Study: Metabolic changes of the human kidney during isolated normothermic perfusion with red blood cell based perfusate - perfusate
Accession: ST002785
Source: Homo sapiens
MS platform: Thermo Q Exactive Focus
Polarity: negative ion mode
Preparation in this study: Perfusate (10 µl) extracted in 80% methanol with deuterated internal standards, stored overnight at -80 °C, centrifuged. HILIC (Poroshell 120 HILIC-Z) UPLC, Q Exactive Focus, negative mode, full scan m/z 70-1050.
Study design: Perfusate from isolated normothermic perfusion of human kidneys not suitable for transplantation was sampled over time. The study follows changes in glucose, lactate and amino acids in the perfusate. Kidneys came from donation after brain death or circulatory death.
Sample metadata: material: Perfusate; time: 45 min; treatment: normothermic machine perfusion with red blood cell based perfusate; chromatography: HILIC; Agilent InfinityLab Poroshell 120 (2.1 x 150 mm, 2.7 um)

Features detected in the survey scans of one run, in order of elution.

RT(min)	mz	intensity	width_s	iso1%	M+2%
4.38	186.077	3.5e4	41	-	-
4.42	316.890	5.2e4	60	-	-
4.45	96.986	8.4e4	92	-	-
4.46	201.906	4.7e4	74	-	-
4.46	129.019	3.6e4	52	-	-
4.47	135.045	4.2e4	90	-	-
4.48	226.057	5.4e4	41	-	-
4.48	86.000	1.1e5	296	-	-
4.50	146.028	2.4e5	41	-	-
4.50	254.015	5.6e4	52	-	-
4.53	123.056	2.3e5	342	-	-
4.56	140.986	6.0e4	69	-	-
4.56	196.903	3.8e4	52	-	-
4.57	195.906	1.4e5	69	-	-
4.57	127.001	1.3e5	49	-	-
4.58	99.006	4.4e4	62	-	-
4.58	214.047	4.1e4	62	-	-
4.62	89.047	4.1e4	9	-	-
4.65	89.002	4.5e4	6	-	-
4.65	176.984	3.6e4	45	-	-
4.70	89.002	4.8e4	3	-	-
4.70	163.061	5.4e4	37	-	-
4.71	223.082	2.6e5	44	-	-
4.72	94.981	2.6e5	66	-	-
4.72	89.046	5.0e4	2	-	-
4.74	192.911	4.6e4	69	-	-
4.77	143.021	4.0e4	79	-	-
4.81	332.084	5.0e4	59	-	-
4.82	243.062	9.7e4	49	-	-
4.83	172.958	4.6e4	53	-	-
4.84	89.002	6.9e4	7	-	-
4.84	111.020	9.8e4	372	-	-
4.85	181.051	5.5e4	38	-	-
4.85	137.072	5.1e4	96	-	-
4.90	101.024	1.6e5	57	-	-
4.91	330.069	3.6e4	43	-	-
4.93	137.024	4.0e4	25	-	-
4.94	147.066	1.2e5	88	8	-
4.94	89.002	9.4e4	6	-	-
4.94	268.077	6.3e4	45	-	-
5.00	89.046	1.0e5	4	-	-
5.01	216.880	1.4e5	158	-	-
5.02	115.040	1.1e5	60	-	-
5.03	217.854	3.8e4	80	-	-
5.04	89.002	1.4e5	5	-	-
5.05	89.001	7.2e4	2	-	-
5.07	89.046	9.2e4	4	-	-
5.08	89.047	1.4e5	3	-	-
5.08	218.876	7.9e4	67	-	-
5.09	189.040	5.1e4	52	-	-
5.09	105.019	4.3e4	62	-	-
5.11	89.002	1.5e5	2	-	-
5.11	89.006	3.6e4	5	-	-
5.11	151.042	3.5e4	18	-	-
5.15	89.047	1.7e5	1	-	-
5.17	183.934	6.1e4	89	-	-
5.18	215.138	5.5e4	264	-	-
5.18	161.108	1.2e5	270	-	-
5.20	89.001	1.8e5	5	-	-
5.20	89.047	2.2e5	2	-	-
5.21	89.042	3.7e4	10	-	-
5.22	89.048	1.4e5	2	-	-
5.25	89.047	2.3e5	4	-	-
5.25	89.001	1.8e5	2	-	-
5.26	283.082	1.2e5	32	-	-
5.26	248.080	5.0e4	3	-	-
5.26	191.108	4.8e4	84	-	-
5.26	163.008	4.5e4	184	-	-
5.26	346.944	3.8e4	33	-	-
5.27	89.006	4.5e4	5	-	-
5.28	118.927	3.3e4	9	-	-
5.28	89.048	6.1e4	3	-	-
5.30	89.047	2.8e5	3	-	-
5.30	189.049	5.7e4	12	-	-
5.32	89.001	1.0e5	2	-	-
5.32	151.042	4.9e4	12	-	-
5.32	118.927	3.4e4	2	-	-
5.33	71.014	3.5e4	15	-	-
5.34	231.068	3.9e4	14	-	-
5.34	215.074	3.3e4	23	-	-
5.36	216.854	1.4e5	158	-	-
5.36	187.111	5.3e4	7	-	-
5.36	186.976	5.2e4	7	-	-
5.36	162.914	4.3e4	9	-	-
5.36	180.012	3.4e4	35	-	-
5.37	149.108	2.6e5	338	-	-
5.37	270.976	7.7e4	35	-	-
5.37	253.119	7.7e4	37	-	-
5.37	140.009	3.5e4	13	-	-
5.38	217.053	3.2e4	15	-	-
5.38	217.012	1.4e5	37	-	-
5.39	114.024	6.3e4	12	-	-
5.39	239.104	6.0e4	44	-	-
5.39	115.921	1.1e5	47	-	-
5.39	211.009	5.7e4	39	-	-
5.40	180.078	6.4e4	251	-	-
5.40	199.998	3.3e4	28	-	-
5.41	213.950	4.0e4	27	-	-
5.41	125.001	1.2e5	53	-	-
5.41	194.994	3.4e4	26	-	-
